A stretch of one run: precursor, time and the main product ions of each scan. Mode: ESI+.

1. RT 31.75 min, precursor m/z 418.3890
#ProductMz Intensity
113.0650 28
131.0970 88
132.0783 18
133.1773 8
191.2275 9
360.6728 5
362.3707 100
401.4633 15

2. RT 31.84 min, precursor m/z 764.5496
#ProductMz Intensity
228.1162 8
459.4929 4
487.5170 8
623.8000 6
746.1709 8
746.9557 25
747.7675 100

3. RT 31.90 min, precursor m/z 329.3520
#ProductMz Intensity
135.0832 10
161.1638 5
163.1694 4
175.1659 9
177.2038 6
189.1858 14
203.2088 40
209.1742 8
233.0813 6
251.2261 12
253.0126 16
269.1698 5
285.3030 14
287.3174 8
310.7522 7
312.3874 100

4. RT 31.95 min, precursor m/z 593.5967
#ProductMz Intensity
114.1095 5
140.1433 9
184.0734 15
211.0963 6
247.8939 6
284.2974 7
336.7072 5
336.9318 5
347.0450 5
351.8190 6
364.3712 6
368.2742 45
369.2769 39
441.5078 5
480.3988 46
481.4025 100
489.1236 6
560.9039 8

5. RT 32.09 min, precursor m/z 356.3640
#ProductMz Intensity
295.2988 26
296.3303 12
310.3459 14
326.3407 9
338.3405 100
339.3455 5

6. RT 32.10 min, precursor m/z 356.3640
#ProductMz Intensity
338.4132 100
339.3626 9

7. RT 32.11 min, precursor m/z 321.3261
#ProductMz Intensity
123.1231 13
149.1497 8
151.1992 7
163.1949 7
165.0916 9
167.1772 10
177.2044 11
205.2285 6
209.2090 8
265.3103 11
285.2821 10
293.3168 4
303.3608 100

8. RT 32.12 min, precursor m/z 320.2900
#ProductMz Intensity
124.1487 10
149.1489 20
166.2120 8
175.2184 11
180.2264 8
181.0522 7
182.2355 7
194.1301 18
203.2297 10
258.2948 5
275.2260 17
284.3095 11
302.3564 100
303.3377 19

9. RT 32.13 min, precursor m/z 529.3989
#ProductMz Intensity
375.4142 5
403.4137 4
417.4071 5
447.6568 4
448.4607 4
471.4651 12
472.6564 7
473.4319 100
474.2684 4
480.0464 5
482.5377 4
483.5843 7
487.5296 7
493.5967 7
494.5544 7
497.5948 5
510.6106 21
511.5758 88
512.4619 19

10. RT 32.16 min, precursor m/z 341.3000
#ProductMz Intensity
95.1322 100
112.1484 6
117.1388 6
125.1647 20
135.1324 7
201.2539 9
219.2167 5
268.2387 17
281.3211 19
286.8580 6
297.2183 12
314.3760 9
324.2671 10

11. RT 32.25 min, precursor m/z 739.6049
#ProductMz Intensity
455.2909 30
457.3125 6
483.5349 6
531.6890 5
548.6707 7
549.6141 13
567.5671 5
598.6954 6
607.7107 9
615.8649 7
623.6827 6
637.6792 8
638.5822 26
641.7922 19
651.9310 7
663.5614 12
665.8184 13
676.7731 5
679.7770 30
680.7273 8
681.6818 13
683.6729 9
693.7885 6
703.7982 100
704.6484 6
707.9153 7
721.8292 54
722.7379 16

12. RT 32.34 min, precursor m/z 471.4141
#ProductMz Intensity
156.1758 19
205.2120 8
229.2254 24
233.2705 15
331.3863 5
345.3625 100
415.4287 5
453.5551 47

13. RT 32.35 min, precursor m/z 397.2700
#ProductMz Intensity
123.1061 91
124.1684 43
138.1791 50
166.1598 49
229.2589 38
334.6829 42
338.4134 67
365.6913 40
380.4599 100

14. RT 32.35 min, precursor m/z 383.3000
#ProductMz Intensity
140.9592 1
261.1021 1
307.3134 1
326.0989 1
327.0767 1
354.3720 10
355.3756 8
358.7482 1
365.3222 1
383.3008 100

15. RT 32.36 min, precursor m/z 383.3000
#ProductMz Intensity
149.1186 48
183.1887 39
215.0543 38
229.2686 55
239.3024 50
241.2774 31
266.8270 25
285.0549 53
298.7325 50
311.7505 26
313.3795 44
326.7725 36
336.7439 100
348.7307 25

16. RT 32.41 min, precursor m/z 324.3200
#ProductMz Intensity
123.1655 28
139.1795 33
155.1297 23
170.8929 33
198.9476 21
212.9183 85
227.0841 33
255.0535 100
296.8222 23

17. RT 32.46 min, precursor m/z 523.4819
#ProductMz Intensity
201.2319 5
239.2060 7
449.5418 7
466.5242 5
467.5650 16
479.5269 4
491.6654 6
504.9579 36
506.6042 100

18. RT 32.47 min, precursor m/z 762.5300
#ProductMz Intensity
184.1076 39
185.0615 9
577.6725 76
608.6885 6
620.0715 10
621.6677 6
629.0016 5
649.7515 4
726.8123 11
728.7888 21
744.6826 100

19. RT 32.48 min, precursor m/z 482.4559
#ProductMz Intensity
355.7387 6
356.4339 14
406.6693 5
424.6909 12
425.8337 41
426.6985 28
436.7644 20
438.4966 6
445.5055 8
446.6559 19
447.5444 100
448.5422 9
450.6839 14
452.7222 13
454.6606 11
455.6559 18
466.5175 8
467.7165 15
473.2865 10
474.1927 7

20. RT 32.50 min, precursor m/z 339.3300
#ProductMz Intensity
81.1147 32
99.1045 17
111.1095 47
121.1327 28
123.1362 49
125.0714 32
137.1501 40
138.8836 19
149.1735 27
152.1736 12
241.2947 13
293.2996 23
320.8138 39
322.3972 100

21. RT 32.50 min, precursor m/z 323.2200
#ProductMz Intensity
81.1051 62
95.1154 92
111.1300 95
113.1166 23
125.1236 74
127.0673 20
155.1831 32
194.9363 20
197.2334 100
245.2541 21
264.2439 16
267.3363 62
279.3513 31
281.3376 45
306.3077 74

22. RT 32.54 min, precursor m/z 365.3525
#ProductMz Intensity
109.1221 84
111.1255 59
123.1228 94
137.1361 79
151.0350 66
155.0391 37
163.2088 56
165.2132 79
185.1761 32
197.2384 40
210.9921 53
221.1370 31
237.2900 35
243.2345 64
249.2643 84
305.3446 100
324.3674 42
348.3687 60

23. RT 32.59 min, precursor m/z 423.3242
#ProductMz Intensity
113.1168 25
127.1129 33
139.1412 10
140.1732 8
155.1842 6
320.1638 4
337.4055 6
362.7229 5
364.6555 6
367.4342 32
382.4483 100
389.6587 4

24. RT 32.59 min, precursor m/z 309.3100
#ProductMz Intensity
83.1136 57
110.0035 5
123.1499 100
137.1461 59
138.0003 5
141.1688 9
151.1545 61
155.1860 10
165.1941 88
169.2076 9
193.2349 17
207.1823 25
221.2659 32
240.2520 6
250.1839 5
252.0568 6
267.2740 7

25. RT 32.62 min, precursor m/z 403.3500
#ProductMz Intensity
367.4438 9
384.4668 100
385.4278 14

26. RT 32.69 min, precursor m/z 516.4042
#ProductMz Intensity
327.8347 5
345.3979 7
355.3896 7
359.4318 6
372.2298 4
385.6736 7
404.4505 34
413.6924 5
414.6548 6
441.5352 5
442.4352 9
452.8362 8
453.4865 18
456.6511 16
457.4810 8
460.4724 73
466.8671 5
471.5038 100
472.4398 16
480.6740 17
481.4837 18
482.6549 13
484.5389 7
488.3134 8
499.5253 38
500.2214 6
501.6510 6
507.7590 4

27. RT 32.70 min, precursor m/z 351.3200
#ProductMz Intensity
127.1561 19
137.1488 88
141.1872 36
163.2139 25
165.2094 86
183.1872 33
191.2390 39
239.2972 62
265.3159 20
295.3658 100
309.3810 58
332.3931 25

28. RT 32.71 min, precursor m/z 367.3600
#ProductMz Intensity
97.1133 46
111.1479 38
123.1218 95
137.1252 24
139.1526 33
163.1839 48
323.3386 56
325.3966 31
348.6755 100

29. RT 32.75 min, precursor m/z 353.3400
#ProductMz Intensity
109.1485 39
111.1089 64
124.0318 8
127.1510 8
211.2074 15
244.0182 63
297.3628 100
321.6923 7

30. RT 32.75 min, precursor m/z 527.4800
#ProductMz Intensity
95.0855 4
298.3097 18
475.4609 49
476.4431 15
493.4713 100
527.4847 9

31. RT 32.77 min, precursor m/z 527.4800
#ProductMz Intensity
469.5709 15
471.5333 8
493.6602 100
508.8082 6
510.5743 7

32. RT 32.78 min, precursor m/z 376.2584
#ProductMz Intensity
111.1117 4
151.1850 7
293.3647 37
301.2656 5
313.3452 5
316.3881 6
318.3830 8
319.3708 7
320.3874 22
321.1093 5
331.3109 10
341.3968 7
348.4278 8
357.3907 32
358.4354 100
359.4093 23

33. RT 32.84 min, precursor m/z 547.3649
#ProductMz Intensity
406.1848 5
433.4972 10
434.4989 22
435.4645 9
445.4633 5
459.5448 5
473.6647 7
483.5170 4
491.5589 29
502.5786 5
503.6562 6
512.5200 5
514.6827 12
515.6896 21
528.5972 26
529.5894 100
530.5912 22

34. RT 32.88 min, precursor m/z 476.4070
#ProductMz Intensity
321.3900 13
347.3799 4
364.4109 100
365.3730 7
420.4820 7
457.5377 9
459.4584 24

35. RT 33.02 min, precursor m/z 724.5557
#ProductMz Intensity
199.2295 77
210.2291 14
227.2535 100
228.0368 6
625.7747 8
626.7550 5
630.7424 18
706.7460 8
707.7366 11

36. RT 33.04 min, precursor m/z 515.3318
#ProductMz Intensity
227.2007 13
347.1408 18
403.2034 100
404.2072 14
459.2656 48
460.2693 8
515.3284 7

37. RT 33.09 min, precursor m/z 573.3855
#ProductMz Intensity
410.6505 4
461.5096 13
471.5771 5
475.5144 6
498.8253 6
499.7234 5
509.8106 6
511.0862 6
511.8271 4
512.7804 7
513.6636 7
514.7769 11
515.5626 36
516.6509 17
522.6337 13
525.5526 8
526.8475 4
527.6933 8
528.6210 13
529.6950 4
531.6465 6
537.7617 8
538.5854 5
541.6852 5
554.6731 50
555.6418 100
556.6320 18
564.1202 5

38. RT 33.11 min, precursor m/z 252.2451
#ProductMz Intensity
138.1482 100
155.1983 20
166.2064 6
195.2494 42
195.9679 7
234.2687 6
235.2961 6

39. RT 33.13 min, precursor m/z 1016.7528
#ProductMz Intensity
227.2576 100
227.8851 23
359.3916 11
1000.0461 16

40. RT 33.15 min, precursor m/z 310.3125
#ProductMz Intensity
109.0704 61
135.0985 81
137.1811 35
139.1815 37
149.1933 100
170.1658 69
171.1492 26
214.2074 25
277.2019 38

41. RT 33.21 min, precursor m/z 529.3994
#ProductMz Intensity
211.0514 10
267.1141 21
361.1558 7
417.2181 96
473.2811 100

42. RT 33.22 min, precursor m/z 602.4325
#ProductMz Intensity
490.5539 6
515.4964 100
516.3079 5
526.5695 4
544.6951 6
545.8630 8
546.4928 5
557.5378 5
583.6468 15
584.7191 29
585.6371 13

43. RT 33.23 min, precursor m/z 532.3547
#ProductMz Intensity
235.2108 7
406.4501 4
420.5155 8
434.4065 4
447.4190 8
456.7054 7
469.5389 4
472.5346 16
474.5385 14
475.6906 45
476.4557 100
487.5467 12
489.5186 9
497.5650 4
500.6816 6
513.5653 21
514.6801 79
515.6654 29

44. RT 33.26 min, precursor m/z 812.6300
#ProductMz Intensity
110.0214 6
120.9657 17
184.0730 51
207.9976 100
266.9071 4
298.3090 4
298.3448 8
299.3131 7
554.7289 4
588.4472 12
605.5486 25
627.5255 13
629.4722 5

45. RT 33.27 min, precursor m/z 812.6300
#ProductMz Intensity
208.1355 5
459.4330 4
515.5089 100
605.8688 6
627.7785 17
671.7128 5
700.7614 8
710.6865 4
725.8269 8
753.7726 9
778.8398 8
794.7480 15
795.7694 6

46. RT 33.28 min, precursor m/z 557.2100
#ProductMz Intensity
340.1547 8
500.5869 5
501.5625 6
538.7023 11
540.2050 100

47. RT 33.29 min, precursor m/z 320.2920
#ProductMz Intensity
120.9988 27
123.1386 35
138.1744 21
177.0983 45
204.0226 28
210.2029 19
221.2355 43
227.8697 12
260.3041 27
265.1039 100
265.8836 21
303.2958 93

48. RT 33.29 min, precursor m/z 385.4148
#ProductMz Intensity
188.0829 10
189.0907 36
217.1218 100
270.3152 9
271.3184 6
329.1304 6

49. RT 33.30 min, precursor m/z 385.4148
#ProductMz Intensity
189.1780 12
217.2493 100

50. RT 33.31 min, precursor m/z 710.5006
#ProductMz Intensity
195.1592 17
196.2258 100
569.6901 9
692.7006 9

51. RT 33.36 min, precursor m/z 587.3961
#ProductMz Intensity
415.5116 5
456.7136 6
488.5897 7
511.8349 4
513.6688 10
515.5781 29
524.6659 7
527.7076 13
529.4949 54
530.7020 15
531.6004 24
539.6952 5
541.5720 10
542.7189 10
543.7181 10
551.5441 16
552.6661 10
553.6370 6
555.7493 10
559.0654 6
568.6935 29
569.6924 100
570.5620 12
571.7139 5
578.9460 6

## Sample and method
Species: Homo sapiens
MS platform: LTQ Orbitrap Velos
Sample: treatment: mock infection; time: 12 h; method: lipidomics LC-MS/MS positive mode, HSS T3 column, LTQ Orbitrap Velos; material: primary human airway epithelial cells
Study: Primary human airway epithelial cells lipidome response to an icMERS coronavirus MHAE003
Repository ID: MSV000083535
